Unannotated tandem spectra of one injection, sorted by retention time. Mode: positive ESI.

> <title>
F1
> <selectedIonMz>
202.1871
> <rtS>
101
Ion m/z    I(rel)
---------------------
102.0918   999
62.0607    394
85.0653    243
84.0818    232
150.0604   202
138.0614   163
94.0682    159
44.0496    154
122.0607   143
81.0706    87
202.1855   87
57.0734    65
123.1203   65
41.0406    44
55.0542    44
65.0395    44
67.0599    44
72.9185    44
78.0348    44
79.0611    44
83.0848    44
87.0443    44
88.0780    44
106.0674   44
109.0523   44
120.0552   44
149.1030   44
170.1868   44
END

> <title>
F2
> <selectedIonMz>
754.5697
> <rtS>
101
Ion m/z    I(rel)
---------------------
754.5729   999
184.0796   689
END

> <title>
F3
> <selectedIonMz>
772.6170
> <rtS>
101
Ion m/z    I(rel)
---------------------
772.6231   999
184.0796   669
754.5690   131
END

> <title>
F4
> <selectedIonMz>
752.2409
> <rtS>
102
Ion m/z    I(rel)
---------------------
184.0795   999
693.4766   79
611.5237   71
END

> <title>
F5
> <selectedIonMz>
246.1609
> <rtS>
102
Ion m/z    I(rel)
---------------------
142.1668   999
58.9973    749
87.0286    749
65.9996    500
69.0715    500
81.0756    500
116.0546   500
200.1523   500
55.0563    250
67.0530    250
76.0267    250
83.0873    250
101.0521   250
105.0048   250
131.0745   250
143.0630   250
158.0381   250
158.9156   214
160.0213   214
162.1671   214
163.9761   214
164.9855   214
166.0649   214
166.9390   214
173.2197   214
174.0883   214
175.0706   214
180.8712   214
END

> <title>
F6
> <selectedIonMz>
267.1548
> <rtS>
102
Ion m/z    I(rel)
---------------------
122.0746   999
81.0452    783
209.1445   783
237.1445   783
98.9860    470
124.0890   470
139.1003   470
167.0952   470
239.1593   470
101.0648   313
123.0876   313
249.1393   313
59.0513    157
69.0715    157
84.0457    157
88.0832    157
96.0605    157
100.0769   157
110.0688   157
136.9736   157
138.0943   157
149.0944   157
151.0553   157
179.8520   157
194.0988   157
221.1405   157
222.1323   157
245.0018   157
END

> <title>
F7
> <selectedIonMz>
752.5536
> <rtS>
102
Ion m/z    I(rel)
---------------------
752.5588   999
184.0795   576
693.4728   51
611.5306   47
86.0989    25
END

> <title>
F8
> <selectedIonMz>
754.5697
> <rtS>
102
Ion m/z    I(rel)
---------------------
754.5688   999
184.0795   677
END

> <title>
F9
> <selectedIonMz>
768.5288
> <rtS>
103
Ion m/z    I(rel)
---------------------
756.5853   999
184.0795   798
627.5515   161
END

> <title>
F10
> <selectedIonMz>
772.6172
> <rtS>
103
Ion m/z    I(rel)
---------------------
772.6151   999
184.0795   772
END

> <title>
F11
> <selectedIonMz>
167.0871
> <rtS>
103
Ion m/z    I(rel)
---------------------
122.0605   999
94.0681    969
150.0602   762
67.0541    587
53.0385    321
149.0719   295
80.0513    271
121.0812   266
93.0595    172
65.0394    166
77.0410    130
42.0369    92
148.0647   74
68.0509    55
95.0521    55
104.0535   55
106.0673   55
107.0610   55
108.0478   55
END

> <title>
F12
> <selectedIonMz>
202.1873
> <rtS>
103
Ion m/z    I(rel)
---------------------
102.0945   999
62.0607    500
85.0678    136
84.0817    134
202.1893   96
44.0496    77
57.0734    77
95.0863    77
138.0563   77
58.0693    58
67.0564    58
81.0692    58
123.1202   58
150.0551   58
END

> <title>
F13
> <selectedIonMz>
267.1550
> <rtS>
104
Ion m/z    I(rel)
---------------------
122.0730   999
81.0477    517
239.1570   488
123.0812   304
124.0874   284
167.0968   233
139.1018   225
209.1444   225
98.9860    223
237.1443   207
101.0591   138
249.1369   138
221.1445   83
54.0390    55
100.0782   55
110.0731   55
118.0921   55
121.1044   55
128.0781   55
150.0706   55
191.1514   55
204.1223   55
250.9859   55
END

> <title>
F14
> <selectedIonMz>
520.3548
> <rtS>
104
Ion m/z    I(rel)
---------------------
89.0619    999
133.0869   697
177.1182   159
503.3357   146
265.1766   67
45.0382    45
61.0880    45
87.0495    45
114.1247   45
131.0712   45
174.9608   45
221.1445   45
259.8824   45
309.1997   45
327.2205   45
457.1340   45
459.3060   45
END

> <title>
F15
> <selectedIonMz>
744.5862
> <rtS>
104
Ion m/z    I(rel)
---------------------
744.5835   999
184.0794   937
END

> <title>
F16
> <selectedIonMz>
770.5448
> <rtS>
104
Ion m/z    I(rel)
---------------------
184.0775   999
744.5873   510
711.4515   61
END

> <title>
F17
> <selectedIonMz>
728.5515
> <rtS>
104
Ion m/z    I(rel)
---------------------
184.0813   999
728.5527   787
END

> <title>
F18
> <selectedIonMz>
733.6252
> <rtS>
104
Ion m/z    I(rel)
---------------------
184.0813   999
185.0818   104
END

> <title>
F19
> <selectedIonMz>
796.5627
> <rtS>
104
Ion m/z    I(rel)
---------------------
758.5999   999
184.0813   413
796.5674   47
END

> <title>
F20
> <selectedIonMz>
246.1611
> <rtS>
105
Ion m/z    I(rel)
---------------------
58.9961    999
83.0885    749
67.0575    500
69.0726    500
81.0743    500
86.9931    500
142.1600   500
200.1481   500
57.0362    250
66.9046    250
76.0254    250
80.0236    250
116.0605   250
136.0638   250
145.0838   250
156.0988   250
149.9879   214
153.1298   214
155.0138   214
159.9856   214
160.8578   214
163.8554   214
166.1118   214
166.8680   214
176.0816   214
183.1310   214
184.0317   214
186.9890   214
END

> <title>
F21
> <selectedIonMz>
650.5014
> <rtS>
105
Ion m/z    I(rel)
---------------------
184.0832   999
END

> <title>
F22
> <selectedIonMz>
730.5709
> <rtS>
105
Ion m/z    I(rel)
---------------------
184.0793   999
730.5684   849
END

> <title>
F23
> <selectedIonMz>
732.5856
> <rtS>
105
Ion m/z    I(rel)
---------------------
184.0813   999
732.5868   819
730.5684   72
END

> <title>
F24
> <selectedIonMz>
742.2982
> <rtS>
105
Ion m/z    I(rel)
---------------------
732.5868   999
184.0813   559
601.5413   55
END

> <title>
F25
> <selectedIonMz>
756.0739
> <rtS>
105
Ion m/z    I(rel)
---------------------
184.0793   999
END

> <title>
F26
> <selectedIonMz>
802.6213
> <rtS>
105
Ion m/z    I(rel)
---------------------
756.5884   999
184.0813   335
END

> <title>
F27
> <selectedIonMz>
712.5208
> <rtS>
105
Ion m/z    I(rel)
---------------------
571.4937   999
712.5163   116
285.2493   87
91.0557    58
311.2714   58
END

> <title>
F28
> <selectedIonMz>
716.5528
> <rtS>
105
Ion m/z    I(rel)
---------------------
575.5291   999
184.0812   601
716.5472   304
END

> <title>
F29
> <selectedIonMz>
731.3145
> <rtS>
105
Ion m/z    I(rel)
---------------------
184.0793   999
185.0817   104
END

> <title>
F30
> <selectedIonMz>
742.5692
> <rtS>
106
Ion m/z    I(rel)
---------------------
731.5752   999
184.0793   426
601.5446   156
742.5637   111
END

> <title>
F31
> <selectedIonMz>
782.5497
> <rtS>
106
Ion m/z    I(rel)
---------------------
184.0793   999
END

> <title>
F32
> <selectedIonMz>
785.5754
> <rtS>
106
Ion m/z    I(rel)
---------------------
184.0793   999
782.6036   234
185.0836   103
END

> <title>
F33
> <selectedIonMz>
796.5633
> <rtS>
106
Ion m/z    I(rel)
---------------------
785.6220   999
796.5633   840
184.0793   618
737.4866   185
778.5672   86
162.9607   52
185.0817   52
361.2799   52
END

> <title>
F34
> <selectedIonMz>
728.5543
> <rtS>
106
Ion m/z    I(rel)
---------------------
184.0812   999
728.5526   817
86.1001    47
END

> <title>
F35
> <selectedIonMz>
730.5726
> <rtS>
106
Ion m/z    I(rel)
---------------------
184.0812   999
730.5682   802
END

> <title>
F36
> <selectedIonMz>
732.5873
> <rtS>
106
Ion m/z    I(rel)
---------------------
184.0812   999
732.5867   764
END

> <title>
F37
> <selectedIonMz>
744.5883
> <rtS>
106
Ion m/z    I(rel)
---------------------
184.0812   999
744.5871   818
732.5867   622
END

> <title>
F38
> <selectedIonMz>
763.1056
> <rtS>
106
Ion m/z    I(rel)
---------------------
746.6056   999
184.0812   579
186.0811   69
185.0817   66
622.5193   54
END

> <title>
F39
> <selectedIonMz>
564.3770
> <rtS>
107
Ion m/z    I(rel)
---------------------
89.0604    999
133.0899   922
177.1160   423
547.3555   288
221.1421   180
45.0353    126
87.0480    95
265.1671   95
309.2066   95
41.0189    63
131.0742   63
175.0925   63
203.1333   63
311.2264   63
359.7931   63
503.3160   63
END

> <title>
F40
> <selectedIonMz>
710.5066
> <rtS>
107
Ion m/z    I(rel)
---------------------
569.4790   999
184.0810   122
285.2561   101
END

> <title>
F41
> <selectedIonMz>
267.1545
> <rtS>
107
Ion m/z    I(rel)
---------------------
122.0743   999
123.0842   721
81.0476    475
209.1502   475
239.1631   380
167.0984   285
237.1461   285
59.0501    190
100.0794   190
101.0618   190
124.0966   190
57.0372    95
88.0830    95
98.9816    95
107.0667   95
110.0818   95
117.1348   95
118.0965   95
138.0940   95
139.1049   95
164.1089   95
207.0579   95
221.1505   95
222.1255   95
242.9817   95
252.9732   95
174.9178   81
175.1018   81
END

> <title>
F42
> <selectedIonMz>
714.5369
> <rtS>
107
Ion m/z    I(rel)
---------------------
573.5106   999
184.0772   249
714.5389   248
655.4658   75
END

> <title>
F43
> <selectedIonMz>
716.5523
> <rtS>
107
Ion m/z    I(rel)
---------------------
575.5317   999
184.0810   547
716.5539   343
END

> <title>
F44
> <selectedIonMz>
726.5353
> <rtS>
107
Ion m/z    I(rel)
---------------------
726.5313   999
184.0791   293
667.4548   226
575.5317   204
543.4564   73
716.5426   58
146.9857   40
86.0961    27
521.4673   22
585.5139   19
END

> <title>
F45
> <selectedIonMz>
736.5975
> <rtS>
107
Ion m/z    I(rel)
---------------------
595.4927   999
736.5967   670
184.0791   669
726.5351   294
186.0809   239
185.0853   181
311.2686   80
667.4475   70
END

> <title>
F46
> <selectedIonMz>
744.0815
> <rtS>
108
Ion m/z    I(rel)
---------------------
184.0810   999
END

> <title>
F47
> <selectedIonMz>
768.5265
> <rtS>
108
Ion m/z    I(rel)
---------------------
744.5862   999
184.0810   836
627.5605   371
709.4614   208
603.5517   54
162.9605   50
END

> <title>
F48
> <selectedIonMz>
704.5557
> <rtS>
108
Ion m/z    I(rel)
---------------------
184.0812   999
704.5557   555
END

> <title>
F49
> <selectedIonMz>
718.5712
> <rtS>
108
Ion m/z    I(rel)
---------------------
184.0793   999
718.5687   716
704.5482   76
END

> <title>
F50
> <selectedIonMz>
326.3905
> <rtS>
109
Ion m/z    I(rel)
---------------------
326.3946   999
98.9873    255
186.2287   151
57.0723    113
59.0523    75
93.0703    75
44.0523    38
70.0313    38
88.0462    38
104.9038   38
127.0368   38
140.1163   38
142.9603   38
174.9923   38
179.8914   38
199.8559   38
203.1175   38
207.9590   38
210.2045   38
212.9048   38
215.2551   38
222.0294   38
237.0468   38
247.1046   38
267.2792   38
272.8962   38
283.8340   38
299.1505   38
END

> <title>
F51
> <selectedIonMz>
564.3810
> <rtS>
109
Ion m/z    I(rel)
---------------------
89.0619    999
133.0884   885
547.3527   586
177.1200   248
45.0334    165
131.0695   165
221.1403   165
275.9109   165
326.3946   165
341.2065   165
147.1495   83
175.0983   83
175.8839   83
180.1667   83
189.8266   83
193.0193   83
196.1382   83
231.0014   83
236.1821   83
242.7235   83
265.1765   83
266.0377   83
296.7538   83
299.0460   83
309.1995   83
319.6632   83
352.8009   83
364.0525   83
END

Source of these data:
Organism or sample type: Homo sapiens
Mass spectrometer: ABI Sciex 6600 TripleTOF
Study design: Untargeted metabolomics of MCF-7 breast cancer cells comparing control cells with YEATS4 knockdown cells. The study tests how this histone crotonylation reader affects fatty acid metabolism. Pooled QC samples were also run.
Genotype: wild type
Material: breast cancer cells
Strain: MCF-7
Run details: chromatography: Reversed phase; ACQUITY UPLC BEH Amide (100 x 2.1mm,1.7um)
Title: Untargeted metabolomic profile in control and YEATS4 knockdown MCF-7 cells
